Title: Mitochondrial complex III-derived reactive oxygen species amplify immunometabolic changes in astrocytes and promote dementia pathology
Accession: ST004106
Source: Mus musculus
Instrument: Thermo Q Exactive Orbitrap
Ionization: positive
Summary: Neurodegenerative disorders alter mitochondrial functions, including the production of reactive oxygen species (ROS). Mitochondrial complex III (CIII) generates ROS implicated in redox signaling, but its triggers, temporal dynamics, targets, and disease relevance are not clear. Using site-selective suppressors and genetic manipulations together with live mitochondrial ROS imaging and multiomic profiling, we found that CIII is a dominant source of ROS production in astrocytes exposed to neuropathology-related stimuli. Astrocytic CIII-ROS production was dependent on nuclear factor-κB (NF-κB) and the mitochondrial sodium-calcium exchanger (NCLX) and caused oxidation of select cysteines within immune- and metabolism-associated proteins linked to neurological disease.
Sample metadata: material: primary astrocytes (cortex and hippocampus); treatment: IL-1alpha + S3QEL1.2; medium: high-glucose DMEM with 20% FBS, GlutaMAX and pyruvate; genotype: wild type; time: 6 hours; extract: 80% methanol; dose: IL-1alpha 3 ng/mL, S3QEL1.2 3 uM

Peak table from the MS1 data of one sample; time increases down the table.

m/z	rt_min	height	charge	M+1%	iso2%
168.946	5.91	5.4e4	-	-	-
210.079	5.91	4.3e4	-	-	-
223.041	5.93	8.3e4	-	-	-
330.973	5.93	4.5e4	-	-	-
264.017	5.95	4.0e4	-	-	-
284.959	5.95	3.5e4	-	-	-
306.941	5.95	3.3e4	-	-	-
240.120	5.95	2.9e4	-	-	-
313.000	5.95	2.7e4	-	-	-
288.030	5.97	6.9e4	-	-	-
225.020	5.97	5.0e4	-	-	-
350.018	5.97	3.1e4	-	-	-
180.099	5.97	2.8e4	-	-	-
243.983	6.00	5.4e4	-	-	-
199.041	6.00	4.2e4	-	-	-
84.057	6.00	3.9e4	-	-	-
412.976	6.00	3.4e4	-	-	-
308.007	6.00	3.3e4	-	-	-
329.006	6.02	1.7e5	-	-	-
102.128	6.02	1.5e5	-	-	-
306.028	6.02	7.0e4	-	-	-
226.082	6.02	4.3e4	-	-	-
352.968	6.02	3.8e4	-	-	-
247.054	6.02	3.5e4	-	-	-
411.009	6.02	3.0e4	-	-	-
144.982	6.04	4.1e5	-	-	-
85.076	6.06	8.7e4	-	-	-
203.006	6.06	4.2e4	-	-	-
241.154	6.08	1.9e5	1	15	-
139.050	6.08	1.5e5	-	-	-
262.977	6.08	6.6e4	-	-	-
121.039	6.11	5.4e4	-	-	-
229.053	6.11	3.1e4	-	-	-
117.113	6.13	8.6e4	-	-	-
146.019	6.13	6.6e4	-	-	-
153.090	6.13	6.6e4	-	-	-
197.027	6.13	6.3e4	-	-	-
118.082	6.13	4.5e4	-	-	-
153.050	6.13	2.8e4	-	-	-
229.154	6.15	3.6e5	1	13	-
175.045	6.15	1.9e5	1	12	19
249.081	6.15	1.7e5	1	13	13
271.063	6.15	8.7e4	-	-	-
211.055	6.15	4.2e4	-	-	-
219.071	6.15	3.8e4	-	-	-
225.038	6.15	3.0e4	-	-	-
167.091	6.17	2.1e5	-	-	-
216.071	6.17	1.4e5	-	-	-
208.025	6.17	7.0e4	-	-	-
293.046	6.17	6.2e4	-	-	-
205.047	6.17	5.6e4	-	-	-
184.118	6.17	5.6e4	-	-	-
298.114	6.17	3.2e4	-	-	-
347.005	6.17	2.9e4	-	-	-
263.110	6.22	3.0e4	-	-	-
331.003	6.26	3.0e4	-	-	-
195.099	6.31	9.4e4	-	-	-
138.043	6.31	5.1e4	-	-	-
178.072	6.31	3.3e4	-	-	-
548.291	6.31	3.0e4	-	-	-
200.054	6.33	2.7e5	1	8	-
175.001	6.33	1.7e5	-	-	-
260.062	6.33	3.5e4	-	-	-
127.123	6.37	1.0e5	-	-	-
181.009	6.37	5.7e4	-	-	-
348.038	6.37	3.9e4	-	-	-
279.068	6.37	3.4e4	-	-	-
389.015	6.37	3.1e4	-	-	-
186.054	6.39	1.1e5	-	-	-
249.001	6.39	7.0e4	-	-	-
102.066	6.39	6.4e4	-	-	-
220.044	6.39	6.2e4	-	-	-
262.988	6.39	5.6e4	-	-	-
242.015	6.39	4.5e4	1	28	41
325.034	6.39	4.5e4	-	-	-
223.052	6.39	4.0e4	-	-	-
344.980	6.39	3.2e4	-	-	-
200.989	6.39	3.1e4	-	-	-
202.067	6.42	5.9e4	-	-	-
222.959	6.42	4.2e4	-	-	-
242.047	6.42	3.2e4	-	-	-
83.021	6.42	3.1e4	-	-	-
332.005	6.42	2.9e4	-	-	-
239.050	6.42	2.8e4	-	-	-
225.033	6.44	4.2e5	1	10	15
244.089	6.44	1.9e5	1	15	16
183.022	6.44	5.0e4	-	-	-
241.018	6.44	4.8e4	-	-	-
143.030	6.44	3.9e4	-	-	-
222.012	6.44	3.3e4	-	-	-
178.086	6.46	1.8e5	1	7	-
201.039	6.46	4.3e4	-	-	-
165.043	6.46	2.9e4	-	-	-
244.026	6.46	2.8e4	-	-	-
186.995	6.46	2.8e4	-	-	-
129.102	6.48	4.0e4	-	-	-
104.107	6.55	1.6e5	-	-	-
330.090	6.55	1.0e5	1	19	-
265.051	6.55	3.5e4	-	-	-
298.020	6.55	3.4e4	-	-	-
